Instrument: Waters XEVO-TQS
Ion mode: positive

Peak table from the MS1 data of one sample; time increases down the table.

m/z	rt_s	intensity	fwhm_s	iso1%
492.556	560	4.5e5	44	-
422.979	560	4.2e5	13	-
596.569	560	4.0e5	22	-
482.763	560	3.3e5	28	-
394.879	563	1.8e6	38	-
514.959	563	1.3e6	25	-
300.787	563	8.9e5	19	-
139.614	563	7.6e5	25	-
507.598	563	6.8e5	19	-
167.330	563	5.5e5	32	-
181.027	563	4.5e5	22	-
527.952	563	4.3e5	28	-
319.029	563	4.1e5	28	-
230.698	566	1.2e6	25	-
493.132	566	1.0e6	28	-
359.163	566	8.3e5	54	-
119.900	566	7.8e5	51	-
422.723	566	6.9e5	35	-
422.915	566	5.2e5	63	-
269.231	566	3.4e5	47	-
465.864	570	1.2e6	13	-
120.028	570	1.1e6	54	-
515.151	570	9.8e5	19	-
358.714	570	8.9e5	28	-
492.620	570	7.7e5	63	-
358.842	570	6.7e5	117	-
139.934	570	6.3e5	98	-
190.757	570	5.1e5	63	-
596.953	570	4.5e5	28	-
466.248	573	1.1e6	32	-
422.787	573	5.4e5	35	-
230.442	573	4.3e5	35	-
422.531	573	4.0e5	38	-
429.636	573	4.0e5	51	-
490.123	573	3.4e5	22	-
493.772	573	2.9e5	51	-
180.835	573	2.9e5	28	-
492.876	576	9.5e5	28	-
279.024	576	8.8e5	32	-
358.906	576	7.3e5	19	-
432.452	576	6.5e5	16	-
396.031	579	6.9e5	76	-
350.841	579	5.3e5	35	-
359.099	579	3.6e5	19	-
186.148	579	3.6e5	32	-
433.220	579	3.1e5	28	-
395.583	579	2.9e5	13	-
422.339	582	1.4e6	41	-
231.210	582	1.0e6	25	-
465.736	582	9.5e5	104	-
167.010	582	7.6e5	32	-
338.232	582	7.3e5	22	-
498.829	582	5.8e5	47	-
596.697	582	4.9e5	32	-
500.813	582	4.9e5	25	-
596.505	582	4.3e5	13	-
179.171	582	3.4e5	16	-
149.023	585	1.6e6	22	-
422.083	585	1.1e6	41	-
119.579	585	5.6e5	28	-
422.851	585	5.3e5	35	-
178.723	585	4.9e5	38	-
430.660	585	4.1e5	35	-
231.146	588	1.3e6	19	-
268.463	588	1.2e6	19	-
505.805	588	9.5e5	16	-
139.806	588	7.6e5	16	-
438.917	588	4.6e5	28	-
231.274	592	1.5e6	25	-
395.263	592	1.5e6	13	-
149.087	592	1.1e6	92	-
438.853	592	9.3e5	19	-
492.812	592	8.7e5	101	-
191.013	592	7.9e5	51	-
493.324	592	6.7e5	47	-
166.626	592	6.6e5	111	-
507.790	592	5.6e5	54	-
596.825	592	3.0e5	22	-
432.836	595	6.6e5	35	-
191.141	595	5.9e5	32	-
433.092	598	9.1e5	25	-
119.067	598	9.0e5	25	-
465.800	598	8.2e5	38	-
466.440	598	8.1e5	38	-
191.205	598	7.0e5	38	-
318.709	598	3.7e5	22	-
395.071	601	1.6e6	63	-
514.511	601	1.0e6	25	-
166.946	601	9.4e5	9	-
278.960	601	8.4e5	51	-
456.583	601	6.2e5	19	-
119.772	601	5.7e5	104	-
358.778	601	4.9e5	25	-
232.042	601	3.9e5	22	-
149.151	604	1.9e6	16	-
385.982	604	8.5e5	28	-
139.742	604	6.7e5	51	-
515.151	604	5.2e5	32	-
190.757	604	4.6e5	44	-
430.084	604	4.2e5	32	-
396.159	604	3.8e5	13	-
564.181	604	3.4e5	51	-
149.279	604	3.2e5	57	-
506.190	604	3.1e5	28	-
167.202	607	1.0e6	28	-
421.635	611	1.2e6	38	-
278.896	611	9.1e5	35	-
166.498	611	8.7e5	22	-
430.276	611	6.7e5	25	-
493.004	614	1.6e6	13	-
515.087	614	1.1e6	22	-
493.132	614	8.5e5	28	-
394.751	617	1.3e6	28	-
514.575	617	1.1e6	41	-
149.215	617	7.3e5	127	-
260.782	617	4.3e5	47	-
120.156	620	8.7e5	25	-
433.156	620	6.2e5	133	-
423.299	620	5.6e5	35	-
336.952	620	4.2e5	19	-
366.972	620	3.0e5	19	-
422.147	623	1.3e6	66	-
395.903	623	8.6e5	25	-
493.068	623	6.9e5	19	-
423.235	623	6.3e5	28	-
279.024	623	5.8e5	38	-
432.452	623	5.7e5	28	-
395.519	623	5.6e5	79	-
119.643	623	5.1e5	70	-
432.324	623	3.4e5	25	-
139.678	626	5.3e5	28	-
414.978	626	4.8e5	22	-
395.327	630	1.4e6	25	-
230.698	630	1.1e6	44	-
230.506	630	8.5e5	32	-
269.167	630	8.4e5	70	-
492.620	630	7.1e5	19	-
466.120	630	6.3e5	35	-
466.248	630	6.1e5	66	-
423.363	630	3.9e5	28	-
199.910	630	2.8e5	16	-
514.319	633	5.7e5	35	-
506.062	633	5.4e5	25	-
148.511	636	8.7e5	16	-
530.449	636	6.0e5	25	-
490.892	636	3.4e5	19	-
421.955	639	1.5e6	19	-
394.815	639	1.5e6	22	-
268.591	639	1.0e6	28	-
448.710	639	9.0e5	19	-
119.131	639	7.6e5	25	-
422.659	639	4.9e5	73	-
466.824	639	4.8e5	25	-
494.028	639	4.8e5	28	-
262.574	639	3.8e5	22	-
167.074	642	1.2e6	44	-
278.832	642	9.9e5	22	-
166.882	642	8.7e5	57	-
422.787	642	7.7e5	66	-
434.692	642	3.6e5	28	-
515.215	642	3.2e5	41	-
514.767	645	1.3e6	60	-
514.895	645	1.0e6	32	-
269.231	649	1.1e6	47	-
148.767	649	1.1e6	44	-
432.772	649	8.4e5	130	-
492.684	649	8.1e5	35	-
191.077	649	6.5e5	70	-
500.813	649	3.0e5	35	-
423.107	652	7.4e5	92	-
191.141	652	5.8e5	28	-
380.285	652	4.4e5	22	-
230.506	652	4.3e5	28	-
429.828	655	9.0e5	22	-
119.900	655	8.0e5	177	-
149.279	655	7.7e5	47	-
432.964	655	7.2e5	60	-
490.059	655	5.9e5	22	-
278.576	655	5.3e5	32	-
193.189	655	2.5e5	25	-
433.028	658	7.7e5	35	-
199.782	658	5.9e5	44	-
139.998	658	4.6e5	16	-
180.899	658	3.5e5	25	-
118.427	661	1.0e6	19	-
199.846	661	8.7e5	19	-
166.626	661	7.5e5	73	-
438.853	661	7.2e5	25	-
394.495	661	6.1e5	22	-
190.757	661	4.9e5	22	-
435.908	661	4.7e5	19	-
435.652	661	4.6e5	19	-
430.084	661	3.9e5	25	-
394.943	664	1.6e6	16	-
493.132	664	1.0e6	44	-
421.507	664	7.5e5	16	-
493.388	664	7.3e5	32	-
493.260	664	7.2e5	60	-
515.151	664	4.9e5	22	-
231.082	668	1.4e6	44	-
